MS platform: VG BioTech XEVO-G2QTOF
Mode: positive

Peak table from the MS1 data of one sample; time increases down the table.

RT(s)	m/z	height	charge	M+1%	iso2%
360	182.990	3.5e2	-	-	-
360	182.984	6.1e2	-	-	-
360	130.966	5.9e2	-	-	-
361	182.986	5.9e2	-	-	-
361	139.989	3.9e2	-	-	-
361	128.951	4.9e2	-	-	-
362	112.018	3.8e2	-	-	-
362	600.294	4.1e2	-	-	-
362	161.072	5.7e2	-	-	-
362	130.968	4.8e2	-	-	-
362	130.066	4.1e2	-	-	-
363	182.988	5.4e2	-	-	-
364	112.020	3.6e2	-	-	-
364	233.191	5.1e2	-	-	-
364	128.952	4.5e2	-	-	-
365	111.021	8.0e2	-	-	-
365	112.018	3.8e2	-	-	-
365	110.020	5.4e2	-	-	-
366	171.992	3.9e2	-	-	-
366	130.967	5.0e2	-	-	-
367	128.950	4.0e2	-	-	-
367	154.991	5.0e2	-	-	-
368	182.985	6.0e2	-	-	-
368	139.112	5.4e2	-	-	-
368	186.961	5.6e2	-	-	-
369	182.980	3.2e2	-	-	-
369	233.195	3.7e2	-	-	-
370	186.953	5.3e2	-	-	-
370	233.187	3.3e2	-	-	-
370	110.018	4.8e2	-	-	-
370	128.952	4.0e2	-	-	-
370	182.985	5.1e2	-	-	-
371	128.950	5.7e2	-	-	-
371	154.990	5.0e2	-	-	-
372	182.989	3.9e2	-	-	-
372	158.958	8.0e2	-	-	-
372	139.989	4.4e2	-	-	-
373	186.955	6.7e2	-	-	-
374	208.168	4.3e2	-	-	-
374	231.049	3.4e2	-	-	-
376	127.041	3.4e2	-	-	-
376	112.019	4.4e2	-	-	-
377	202.123	7.1e2	-	-	-
377	154.993	4.1e2	-	-	-
377	169.977	7.3e2	1	15	-
377	182.985	4.6e2	-	-	-
377	130.968	4.2e2	-	-	-
378	232.137	3.8e2	-	-	-
378	169.975	5.0e2	-	-	-
378	111.021	8.1e2	-	-	-
379	154.990	7.9e2	-	-	-
379	130.966	6.2e2	-	-	-
379	110.020	5.5e2	-	-	-
379	182.985	3.6e2	-	-	-
380	128.951	5.1e2	-	-	-
380	139.990	3.6e2	-	-	-
380	186.957	8.1e2	-	-	-
380	182.988	4.1e2	-	-	-
381	110.021	7.2e2	-	-	-
382	169.975	3.2e2	1	20	-
382	169.979	5.8e2	-	-	-
383	349.237	4.1e2	-	-	-
383	184.986	3.4e2	-	-	-
384	112.019	4.7e2	-	-	-
384	110.019	4.1e2	-	-	-
384	128.951	4.2e2	-	-	-
384	169.978	6.8e2	-	-	-
384	171.150	3.8e2	-	-	-
385	171.993	3.3e2	-	-	-
385	110.020	5.9e2	-	-	-
385	279.096	3.2e2	-	-	-
386	156.087	3.9e2	-	-	-
386	154.987	3.2e2	-	-	-
387	112.016	3.3e2	-	-	-
387	186.957	8.2e2	-	-	-
387	182.984	4.7e2	-	-	-
387	184.987	4.1e2	-	-	-
388	130.967	4.9e2	-	-	-
388	110.018	6.2e2	-	-	-
388	139.989	3.9e2	-	-	-
389	215.178	4.0e2	-	-	-
389	154.992	5.6e2	-	-	-
389	182.987	3.7e2	-	-	-
390	154.989	5.2e2	-	-	-
390	169.974	4.5e2	-	-	-
391	186.953	5.1e2	-	-	-
391	112.019	3.5e2	-	-	-
391	182.986	4.9e2	-	-	-
392	130.967	5.4e2	-	-	-
392	186.962	3.7e2	-	-	-
392	112.018	3.8e2	-	-	-
393	112.021	3.2e2	-	-	-
394	111.020	8.0e2	-	-	-
394	186.953	6.2e2	-	-	-
394	182.983	3.6e2	-	-	-
395	199.182	7.2e2	-	-	-
395	112.019	4.0e2	-	-	-
395	110.017	3.4e2	-	-	-
395	128.951	3.7e2	-	-	-
396	111.021	9.1e2	-	-	-
396	171.996	3.5e2	-	-	-
397	169.979	6.6e2	-	-	-
399	186.957	7.6e2	-	-	-
399	110.020	5.0e2	-	-	-
400	111.019	7.4e2	-	-	-
400	128.952	5.3e2	-	-	-
400	139.988	4.2e2	-	-	-
400	182.986	4.2e2	-	-	-
400	110.021	5.2e2	-	-	-
400	169.978	7.3e2	-	-	-
401	112.019	5.0e2	-	-	-
402	130.965	3.6e2	-	-	-
405	112.017	4.1e2	-	-	-
405	110.023	4.5e2	-	-	-
405	112.020	4.2e2	-	-	-
405	182.984	4.0e2	-	-	-
405	186.956	8.0e2	-	-	-
405	169.974	4.0e2	-	-	-
408	182.987	3.9e2	-	-	-
408	110.018	3.7e2	-	-	-
408	335.060	5.3e2	-	-	-
408	130.969	5.2e2	-	-	-
408	231.052	5.0e2	-	-	-
408	335.070	3.7e2	-	-	-
408	127.039	6.9e2	-	-	-
408	130.966	5.8e2	-	-	-
409	213.038	3.7e2	-	-	-
409	317.051	8.9e2	-	-	-
409	110.020	5.9e2	-	-	-
409	109.027	3.3e2	-	-	-
409	181.125	3.6e2	-	-	-
409	317.052	7.3e2	-	-	-
410	335.060	5.4e2	-	-	-
410	139.988	4.1e2	-	-	-
410	184.985	4.6e2	-	-	-
410	184.988	3.6e2	-	-	-
411	182.987	5.1e2	-	-	-
411	110.022	4.6e2	-	-	-
412	110.019	5.2e2	-	-	-
412	186.958	5.9e2	-	-	-
412	130.969	3.4e2	-	-	-
413	139.987	3.5e2	-	-	-
413	149.022	3.4e2	-	-	-
413	110.021	4.0e2	-	-	-
413	112.019	5.8e2	-	-	-
413	128.953	4.6e2	-	-	-
414	169.977	6.3e2	-	-	-
415	139.988	3.7e2	-	-	-
415	279.094	3.4e2	-	-	-
416	182.986	6.7e2	-	-	-
416	228.195	4.0e2	-	-	-
417	169.974	6.4e2	1	16	-
417	198.185	6.1e2	-	-	-
417	128.950	4.0e2	-	-	-
418	130.967	4.6e2	-	-	-
418	228.196	5.2e2	-	-	-
418	154.991	3.8e2	-	-	-
418	228.202	4.1e2	-	-	-
419	182.984	4.4e2	-	-	-
419	139.988	4.2e2	-	-	-
419	186.953	4.5e2	-	-	-
419	175.148	3.9e2	-	-	-
420	154.987	5.2e2	-	-	-
420	169.977	6.4e2	-	-	-
420	112.020	4.5e2	-	-	-
421	139.986	4.6e2	-	-	-
421	228.199	6.4e2	-	-	-
421	128.950	4.6e2	-	-	-
421	130.966	4.1e2	-	-	-
422	182.984	4.3e2	-	-	-
422	186.956	7.0e2	-	-	-
423	186.954	5.6e2	-	-	-
424	235.100	6.2e2	-	-	-
424	170.100	9.3e2	-	-	-
424	186.958	5.6e2	-	-	-
424	163.114	3.6e2	-	-	-
424	235.105	5.3e2	-	-	-
424	235.097	4.3e2	-	-	-
425	110.020	7.4e2	-	-	-
425	236.093	4.5e2	-	-	-
425	182.986	3.5e2	-	-	-
426	130.966	4.2e2	-	-	-
426	184.985	3.3e2	-	-	-
427	158.963	8.2e2	-	-	-
427	158.154	7.1e2	-	-	-
427	112.017	4.8e2	-	-	-
428	169.979	4.9e2	-	-	-
429	229.191	5.3e2	-	-	-
429	186.956	8.2e2	-	-	-
430	112.020	5.1e2	-	-	-
430	128.951	4.4e2	-	-	-
430	229.195	5.4e2	-	-	-
430	139.991	3.9e2	-	-	-
431	169.977	6.2e2	-	-	-
431	128.953	4.7e2	-	-	-
431	224.066	4.4e2	-	-	-
431	154.990	5.3e2	-	-	-
431	186.960	5.7e2	-	-	-
431	184.990	3.6e2	-	-	-
432	110.020	5.5e2	-	-	-
432	112.020	4.1e2	-	-	-
433	182.984	5.7e2	-	-	-
433	169.981	5.2e2	-	-	-
433	127.039	3.3e2	-	-	-
434	112.017	4.2e2	-	-	-
434	169.975	3.5e2	-	-	-
434	186.956	6.4e2	-	-	-
435	226.202	3.5e2	-	-	-
435	182.986	4.0e2	-	-	-
435	139.986	3.5e2	-	-	-
436	139.988	5.5e2	-	-	-
438	243.288	6.5e2	-	-	-
439	128.952	4.0e2	-	-	-
439	169.977	4.9e2	1	11	-
440	139.987	3.7e2	-	-	-
440	169.973	3.6e2	-	-	-
441	186.955	5.9e2	-	-	-
442	169.976	4.6e2	-	-	-
442	242.282	5.1e2	-	-	-
442	128.952	3.8e2	-	-	-
442	111.024	5.2e2	-	-	-
443	182.986	5.0e2	-	-	-
444	169.978	6.1e2	-	-	-
444	186.957	6.0e2	-	-	-
445	130.967	3.3e2	-	-	-
446	110.021	5.8e2	-	-	-
446	139.988	4.1e2	-	-	-
447	128.950	3.8e2	-	-	-
447	182.986	3.3e2	-	-	-
447	154.990	3.8e2	-	-	-
448	139.986	3.6e2	-	-	-
448	110.020	6.0e2	-	-	-
448	182.988	4.5e2	-	-	-
449	186.956	5.9e2	-	-	-
449	184.987	4.0e2	-	-	-
449	112.018	5.6e2	-	-	-
450	154.990	5.0e2	-	-	-
450	128.951	3.5e2	-	-	-
452	110.021	4.6e2	-	-	-
454	182.985	5.2e2	-	-	-
454	139.987	5.5e2	-	-	-
454	130.967	4.0e2	-	-	-
455	186.959	5.5e2	-	-	-
455	139.990	4.0e2	-	-	-
455	172.169	6.2e2	-	-	-
455	184.987	3.6e2	-	-	-
455	169.975	3.3e2	-	-	-
456	186.955	4.2e2	-	-	-
456	130.968	3.6e2	-	-	-
456	184.984	3.8e2	-	-	-
457	141.983	3.4e2	-	-	-
457	178.062	3.4e2	-	-	-
458	182.985	3.2e2	-	-	-
458	184.987	3.7e2	-	-	-
458	150.026	5.9e2	-	-	-
458	178.059	4.6e2	-	-	-
458	169.979	3.9e2	-	-	-
458	154.992	3.8e2	-	-	-
458	245.078	3.9e2	-	-	-
459	154.989	3.3e2	-	-	-
459	316.282	5.6e2	-	-	-
459	139.992	4.0e2	-	-	-
460	169.976	4.9e2	-	-	-
460	186.956	5.1e2	-	-	-
461	128.951	3.2e2	-	-	-
461	317.283	3.6e2	-	-	-
461	110.020	6.1e2	-	-	-
461	316.280	5.8e2	-	-	-
462	316.286	7.5e2	-	-	-
463	184.986	3.6e2	-	-	-
463	234.198	6.6e2	-	-	-
463	293.221	3.2e2	-	-	-
464	169.976	4.7e2	1	12	-
464	154.992	3.2e2	-	-	-
465	110.020	6.7e2	-	-	-
465	186.957	4.9e2	-	-	-
465	154.993	3.6e2	-	-	-
465	182.984	4.3e2	-	-	-
466	128.950	3.3e2	-	-	-
466	209.058	4.3e2	-	-	-
467	182.987	4.7e2	-	-	-
467	209.060	3.8e2	-	-	-
469	154.990	3.6e2	-	-	-
469	186.957	5.2e2	-	-	-
470	110.021	4.8e2	-	-	-
471	169.979	4.3e2	-	-	-
472	139.988	6.1e2	-	-	-
472	186.955	3.3e2	-	-	-
473	186.960	4.9e2	-	-	-
473	110.021	5.4e2	-	-	-
473	112.018	6.8e2	-	-	-
473	199.184	4.1e2	-	-	-
473	130.967	3.8e2	-	-	-
474	112.021	4.2e2	-	-	-
474	110.019	5.8e2	-	-	-
476	169.978	4.3e2	-	-	-
477	184.985	3.8e2	-	-	-
478	182.986	4.5e2	-	-	-
478	90.508	4.1e2	-	-	-
478	169.976	3.4e2	-	-	-
479	186.957	5.3e2	-	-	-
479	112.019	6.5e2	-	-	-
480	154.991	3.6e2	-	-	-
480	112.017	7.4e2	-	-	-
480	318.300	6.4e2	-	-	-
480	169.977	4.4e2	-	-	-
480	110.020	7.2e2	-	-	-
481	141.983	3.4e2	-	-	-
483	169.978	4.1e2	-	-	-
484	186.956	5.1e2	-	-	-
485	186.960	4.0e2	-	-	-
485	184.986	4.9e2	-	-	-
486	184.990	3.9e2	-	-	-
486	186.957	5.7e2	-	-	-
486	139.991	3.7e2	-	-	-
487	169.978	3.4e2	-	-	-
487	186.956	4.6e2	-	-	-
488	233.191	6.0e2	-	-	-
488	184.985	4.4e2	-	-	-
489	184.987	4.7e2	-	-	-
490	169.978	4.9e2	-	-	-
490	186.960	4.3e2	-	-	-
491	111.520	4.2e2	-	-	-
491	130.966	3.2e2	-	-	-
493	139.986	5.0e2	-	-	-
493	182.986	3.6e2	-	-	-
493	184.087	3.2e2	-	-	-
493	90.508	3.4e2	-	-	-
494	186.958	3.6e2	-	-	-
494	184.986	4.8e2	-	-	-
494	186.953	3.7e2	-	-	-
494	158.961	7.9e2	-	-	-
494	112.018	8.4e2	-	-	-
496	184.084	8.3e2	-	-	-
496	105.033	4.5e2	-	-	-
496	110.021	4.1e2	-	-	-
496	158.962	6.5e2	-	-	-
497	169.978	3.7e2	-	-	-
497	111.522	3.4e2	-	-	-
498	186.958	4.6e2	-	-	-
498	184.081	4.0e2	-	-	-
498	158.958	4.9e2	-	-	-
498	110.020	4.1e2	-	-	-
498	169.976	3.5e2	-	-	-
498	129.127	4.6e2	-	-	-
500	233.188	5.7e2	-	-	-
501	154.989	3.5e2	-	-	-
501	182.984	3.8e2	-	-	-
502	110.021	4.1e2	-	-	-
502	325.239	3.9e2	-	-	-
502	184.985	4.7e2	-	-	-
503	158.963	5.3e2	-	-	-
503	169.977	4.7e2	-	-	-
505	169.979	3.8e2	-	-	-
505	186.956	4.0e2	-	-	-
506	186.958	3.5e2	-	-	-
507	139.989	8.4e2	-	-	-
508	186.953	3.4e2	-	-	-
508	169.979	3.5e2	-	-	-
508	182.985	3.3e2	-	-	-
509	158.962	6.9e2	-	-	-
511	141.984	3.9e2	-	-	-
511	353.262	6.6e2	-	-	-
511	335.259	3.5e2	-	-	-
511	261.223	3.9e2	-	-	-
511	110.019	5.1e2	-	-	-
511	497.311	4.3e2	-	-	-
512	184.987	4.5e2	-	-	-
512	111.117	4.2e2	-	-	-
513	154.991	3.5e2	-	-	-
513	158.961	4.7e2	-	-	-
513	184.982	3.2e2	-	-	-
514	186.957	3.7e2	-	-	-
514	110.019	3.6e2	-	-	-
514	184.986	4.9e2	-	-	-
515	110.020	4.5e2	-	-	-
516	169.976	3.5e2	-	-	-
516	364.317	5.2e2	-	-	-
517	364.321	7.2e2	-	-	-
517	186.956	4.0e2	-	-	-
517	112.018	7.5e2	-	-	-
517	169.980	4.3e2	-	-	-
517	90.511	3.5e2	-	-	-
517	364.315	6.3e2	-	-	-
518	110.021	3.7e2	-	-	-
518	158.959	5.7e2	-	-	-
519	364.318	4.9e2	-	-	-
519	156.991	3.5e2	-	-	-
519	139.990	6.0e2	-	-	-
520	518.324	8.0e2	1	24	-
520	158.962	4.8e2	-	-	-
520	110.020	4.5e2	-	-	-
520	186.956	4.3e2	-	-	-
521	184.986	4.6e2	-	-	-
521	181.121	5.9e2	-	-	-
522	141.983	3.8e2	-	-	-
522	110.019	3.7e2	-	-	-
522	184.983	3.7e2	-	-	-
523	213.149	4.2e2	-	-	-
523	154.991	3.3e2	-	-	-
